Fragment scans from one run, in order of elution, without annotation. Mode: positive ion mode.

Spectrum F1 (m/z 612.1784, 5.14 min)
Peak m/z, int
356.9645, 1.000
355.0865, 0.469
356.0218, 0.295
595.1215, 0.113
579.2163, 0.109
283.0502, 0.053
373.1056, 0.052
594.1760, 0.049
280.9615, 0.033
371.0952, 0.028

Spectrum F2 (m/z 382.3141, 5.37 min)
Peak m/z, int
364.1229, 1.000
103.1134, 0.941
175.1205, 0.582
337.1489, 0.556
365.1857, 0.488
338.8723, 0.337
322.2127, 0.284
161.1473, 0.266
231.0887, 0.244
347.2588, 0.240

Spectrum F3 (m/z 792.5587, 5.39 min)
Peak m/z, int
607.5488, 1.000
606.6874, 0.176
605.5934, 0.155
651.6295, 0.054
775.6152, 0.030
608.5093, 0.025
783.1833, 0.022
748.5137, 0.022

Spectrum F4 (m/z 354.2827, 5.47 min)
Peak m/z, int
103.0271, 1.000
175.0574, 0.657
337.2020, 0.433
336.1742, 0.101
309.1871, 0.028
319.2193, 0.026
294.1149, 0.020

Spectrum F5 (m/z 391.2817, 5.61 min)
Peak m/z, int
148.9608, 1.000
279.0903, 0.718
113.1146, 0.332
261.0050, 0.235
167.0100, 0.185
373.2118, 0.070
374.3907, 0.037
330.8190, 0.024
326.8000, 0.021

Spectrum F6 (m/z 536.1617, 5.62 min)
Peak m/z, int
299.0598, 1.000
281.0493, 0.497
149.0439, 0.434
415.0341, 0.403
344.9742, 0.223
167.0543, 0.168
359.0262, 0.149
221.0828, 0.090
223.0622, 0.088
341.0156, 0.059

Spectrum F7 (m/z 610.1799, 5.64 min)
Peak m/z, int
355.0677, 1.000
285.0081, 0.367
221.0828, 0.233
299.0600, 0.220
239.0932, 0.154
149.0439, 0.146
415.0343, 0.112
281.0495, 0.108
400.9824, 0.085
418.9917, 0.080

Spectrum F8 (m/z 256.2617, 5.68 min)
Peak m/z, int
239.1419, 1.000
238.2829, 0.403
197.0674, 0.392
196.1444, 0.235
221.1944, 0.211
198.1384, 0.125
170.9084, 0.125
202.1927, 0.119
156.0125, 0.110
125.1514, 0.109

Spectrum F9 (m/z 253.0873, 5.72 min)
Peak m/z, int
235.1586, 1.000
196.1210, 0.591
138.0585, 0.308
236.1334, 0.272
178.2074, 0.116
195.0992, 0.086
217.2687, 0.072
211.2127, 0.057
135.1311, 0.038
209.1208, 0.035

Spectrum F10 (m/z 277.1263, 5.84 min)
Peak m/z, int
203.0554, 1.000
259.0765, 0.617
231.0130, 0.516
217.0672, 0.374
260.1176, 0.271
248.9524, 0.253
234.9547, 0.211
177.1175, 0.141
250.0535, 0.128
205.1431, 0.127

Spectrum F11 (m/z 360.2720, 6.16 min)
Peak m/z, int
301.0760, 1.000
144.9622, 0.465
283.2139, 0.436
315.2180, 0.241
85.0909, 0.208
181.1581, 0.173
342.1446, 0.172
302.1842, 0.126
199.2370, 0.118
297.1495, 0.110

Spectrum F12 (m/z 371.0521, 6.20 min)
Peak m/z, int
259.1182, 1.000
355.0919, 0.402
128.9099, 0.354
329.0323, 0.316
353.1166, 0.294
241.2637, 0.267
146.9775, 0.223
310.9810, 0.126
268.2196, 0.099
194.9879, 0.092

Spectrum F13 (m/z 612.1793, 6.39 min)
Peak m/z, int
356.9877, 1.000
355.0369, 0.320
356.0465, 0.235
595.0836, 0.093
220.9786, 0.067
579.1857, 0.056
552.2649, 0.044
593.7374, 0.043
339.4181, 0.036
281.0175, 0.034

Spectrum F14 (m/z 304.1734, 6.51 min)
Peak m/z, int
287.0435, 1.000
113.0046, 0.160
286.0340, 0.109
185.1693, 0.031
245.0444, 0.022
227.0836, 0.021

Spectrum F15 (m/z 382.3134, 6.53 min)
Peak m/z, int
364.2540, 1.000
103.0491, 0.923
323.1725, 0.776
365.3337, 0.569
337.2484, 0.540
175.1738, 0.514
350.2906, 0.261
340.6865, 0.199
324.9677, 0.189
243.1526, 0.169

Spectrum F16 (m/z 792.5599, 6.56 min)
Peak m/z, int
607.5748, 1.000
606.6497, 0.196
605.6575, 0.142
651.5978, 0.100
608.3464, 0.037
748.6373, 0.034
747.5779, 0.027

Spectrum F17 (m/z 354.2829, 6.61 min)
Peak m/z, int
103.0691, 1.000
175.0535, 0.682
337.2455, 0.325
336.3322, 0.069
309.1482, 0.032

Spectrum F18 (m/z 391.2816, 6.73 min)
Peak m/z, int
279.0747, 1.000
148.9658, 0.694
113.1345, 0.303
166.9306, 0.261
261.0051, 0.190
330.9842, 0.052
373.1543, 0.051
355.2755, 0.049
211.0737, 0.032
349.1775, 0.031

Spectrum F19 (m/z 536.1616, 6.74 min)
Peak m/z, int
299.0598, 1.000
281.0494, 0.496
149.0439, 0.442
415.0341, 0.393
344.9743, 0.222
167.0544, 0.170
359.0261, 0.164
221.0827, 0.097
223.0621, 0.078
341.0160, 0.053

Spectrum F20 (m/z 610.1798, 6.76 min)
Peak m/z, int
355.0675, 1.000
285.0078, 0.311
221.0826, 0.251
299.0596, 0.227
239.0932, 0.164
149.0437, 0.161
281.0491, 0.101
415.0336, 0.090
418.9927, 0.083
400.9818, 0.076

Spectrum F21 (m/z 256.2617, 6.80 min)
Peak m/z, int
239.0973, 1.000
238.1149, 0.954
224.1949, 0.409
212.2072, 0.340
198.0286, 0.267
182.1237, 0.256
211.2033, 0.256
140.0147, 0.192
201.1555, 0.148
197.1422, 0.142

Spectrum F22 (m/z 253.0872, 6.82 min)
Peak m/z, int
235.2345, 1.000
196.1439, 0.404
210.9695, 0.351
236.1256, 0.258
138.1315, 0.166
195.0748, 0.154
178.1426, 0.104
193.1524, 0.096
217.2242, 0.087
183.0155, 0.077

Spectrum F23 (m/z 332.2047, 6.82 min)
Peak m/z, int
290.2456, 1.000
248.1997, 0.256
98.9836, 0.126
272.9344, 0.072
117.9901, 0.067
204.9349, 0.064
209.9996, 0.062
271.1595, 0.061
176.8630, 0.060
244.2037, 0.059

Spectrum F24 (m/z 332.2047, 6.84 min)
Peak m/z, int
286.9872, 1.000
315.1900, 0.615
314.1326, 0.484
290.1508, 0.292
269.1658, 0.202
275.1742, 0.137
252.9763, 0.136
272.1197, 0.133
300.1164, 0.126
273.8847, 0.113

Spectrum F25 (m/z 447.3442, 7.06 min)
Peak m/z, int
431.1878, 1.000
289.1530, 0.985
141.1251, 0.906
429.2366, 0.507
307.1530, 0.449
411.2146, 0.260
389.1765, 0.209
148.9840, 0.157
375.1877, 0.154
387.1783, 0.140

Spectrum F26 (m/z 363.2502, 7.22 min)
Peak m/z, int
247.0686, 1.000
345.1477, 0.256
149.0016, 0.186
265.1472, 0.180
99.1085, 0.157
346.1233, 0.132
319.0117, 0.095
304.2435, 0.065
303.0735, 0.059
335.2845, 0.055

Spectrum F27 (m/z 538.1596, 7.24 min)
Peak m/z, int
521.1143, 1.000
505.0712, 0.478
283.0442, 0.155
520.3090, 0.105
280.9720, 0.074
281.9589, 0.061
495.0008, 0.022
522.2375, 0.022

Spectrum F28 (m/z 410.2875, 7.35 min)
Peak m/z, int
392.1620, 1.000
351.0278, 0.596
213.2079, 0.572
365.2447, 0.567
393.1700, 0.446
366.1675, 0.433
189.1143, 0.398
376.2906, 0.234
322.1193, 0.198
366.9215, 0.193

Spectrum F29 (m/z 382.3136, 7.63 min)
Peak m/z, int
103.0819, 1.000
365.1925, 0.635
364.1663, 0.320
175.2071, 0.294
337.1943, 0.281
337.9393, 0.144
339.3685, 0.082
340.0181, 0.063
355.9131, 0.061
356.9506, 0.058

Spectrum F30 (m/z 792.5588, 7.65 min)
Peak m/z, int
607.5352, 1.000
605.6522, 0.196
606.5829, 0.169
651.3942, 0.044
775.4207, 0.041
748.9896, 0.032
774.6128, 0.022
652.2593, 0.021
385.2035, 0.021
761.4963, 0.021

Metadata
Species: Mus musculus
Preparation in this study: Modified Folch chloroform-methanol-water extraction; lipid layer in methanol; nanoUPLC HSS T3 column, 90 min gradient; Velos Orbitrap, HCD and CID, positive mode.
Method: LC-MS/MS lipidomics, HSS T3 column, Velos Orbitrap, positive mode
Strain: C57BL/6J
Material: lung
Study: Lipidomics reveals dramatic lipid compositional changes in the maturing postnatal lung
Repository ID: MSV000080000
